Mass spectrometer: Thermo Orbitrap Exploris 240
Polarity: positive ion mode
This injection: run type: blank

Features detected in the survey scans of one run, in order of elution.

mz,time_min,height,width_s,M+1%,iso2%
410.184,15.36,5.8e3,9,-,-
144.986,15.36,5.7e3,14,-,-
436.236,15.38,1.5e4,403,-,-
259.190,15.38,7.4e3,357,-,-
418.879,15.38,7.3e3,18,-,-
282.173,15.38,6.7e3,26,-,-
192.105,15.38,6.1e3,43,-,-
406.985,15.38,5.8e3,12,-,-
202.107,15.38,5.7e3,32,-,-
206.066,15.38,5.4e3,18,-,-
394.243,15.38,5.2e3,15,-,-
345.231,15.41,8.3e4,330,11,-
304.971,15.41,2.4e4,34,-,-
358.912,15.41,2.1e4,32,-,-
391.960,15.41,1.4e4,32,-,-
302.206,15.41,1.2e4,262,-,-
356.952,15.41,1.1e4,26,-,-
216.035,15.41,9.8e3,31,-,-
362.978,15.41,9.0e3,23,-,-
227.200,15.41,8.1e3,204,-,-
225.042,15.41,7.3e3,21,-,-
502.911,15.41,7.1e3,15,-,-
344.209,15.41,6.7e3,100,-,-
758.222,15.41,6.4e3,77,-,-
121.101,15.41,5.9e3,12,-,-
436.890,15.41,5.7e3,11,-,-
362.949,15.41,5.4e3,12,-,-
278.975,15.43,7.8e4,29,-,-
389.257,15.43,3.2e4,334,-,-
382.949,15.43,2.3e4,31,-,-
303.011,15.43,2.0e4,31,-,-
260.964,15.43,1.5e4,32,-,-
338.942,15.43,1.5e4,34,-,-
444.904,15.43,1.3e4,29,-,-
235.100,15.43,1.2e4,334,-,-
442.915,15.43,9.9e3,27,-,-
193.988,15.43,8.9e3,26,-,-
283.012,15.43,8.7e3,26,-,-
332.916,15.43,8.6e3,26,-,-
255.938,15.43,8.1e3,17,-,-
478.875,15.43,8.0e3,18,-,-
201.997,15.43,7.6e3,18,-,-
226.180,15.43,6.6e3,35,-,-
183.078,15.43,6.2e3,64,-,-
187.224,15.43,6.1e3,15,-,-
338.019,15.43,6.0e3,14,-,-
217.011,15.43,6.0e3,32,-,-
202.957,15.43,5.1e3,14,-,-
254.939,15.46,9.2e4,31,-,-
420.868,15.46,1.6e4,29,-,-
275.095,15.46,9.2e3,325,-,-
278.105,15.46,8.6e3,329,-,-
236.928,15.46,7.2e3,23,-,-
164.078,15.46,6.9e3,23,-,-
173.057,15.46,6.5e3,42,-,-
381.952,15.46,6.4e3,18,-,-
213.112,15.46,6.1e3,18,-,-
373.950,15.46,5.8e3,15,-,-
364.967,15.48,1.9e4,59,-,-
384.938,15.48,1.5e4,32,-,-
291.071,15.48,8.4e3,42,-,-
300.190,15.48,8.3e3,162,-,-
279.126,15.48,7.8e3,109,-,-
215.003,15.48,6.9e3,21,-,-
340.931,15.51,6.2e4,57,-,-
433.283,15.51,1.3e4,346,-,-
442.944,15.51,1.2e4,31,-,-
297.961,15.51,1.2e4,42,-,-
148.060,15.51,9.0e3,49,-,-
258.975,15.51,7.9e3,23,-,-
358.171,15.51,7.5e3,43,-,-
224.095,15.51,7.2e3,83,-,-
290.106,15.51,7.2e3,87,-,-
216.122,15.51,5.8e3,15,-,-
303.975,15.51,5.5e3,12,-,-
134.073,15.51,5.4e3,12,-,-
400.897,15.53,2.2e4,29,-,-
520.332,15.53,1.4e4,318,-,-
480.863,15.53,1.0e4,46,-,-
394.872,15.53,8.6e3,23,-,-
218.024,15.53,7.2e3,15,-,-
524.870,15.53,6.7e3,14,-,-
342.928,15.53,5.5e3,9,-,-
316.894,15.56,2.8e4,89,-,-
202.994,15.56,7.0e3,57,-,-
456.827,15.56,6.4e3,17,-,-
213.123,15.56,6.0e3,12,-,-
522.911,15.56,6.0e3,9,-,-
140.107,15.56,5.3e3,9,-,-
340.902,15.58,9.1e3,119,-,-
204.994,15.58,8.5e3,63,-,-
244.190,15.58,7.4e3,113,-,-
686.200,15.58,7.2e3,476,-,-
182.081,15.58,7.1e3,26,-,-
350.217,15.58,5.3e3,11,-,-
341.228,15.58,5.1e3,14,-,-
476.306,15.61,2.6e4,336,-,-
195.135,15.61,1.0e4,66,-,-
344.208,15.61,7.2e3,41,-,-
151.100,15.61,6.4e3,17,-,-
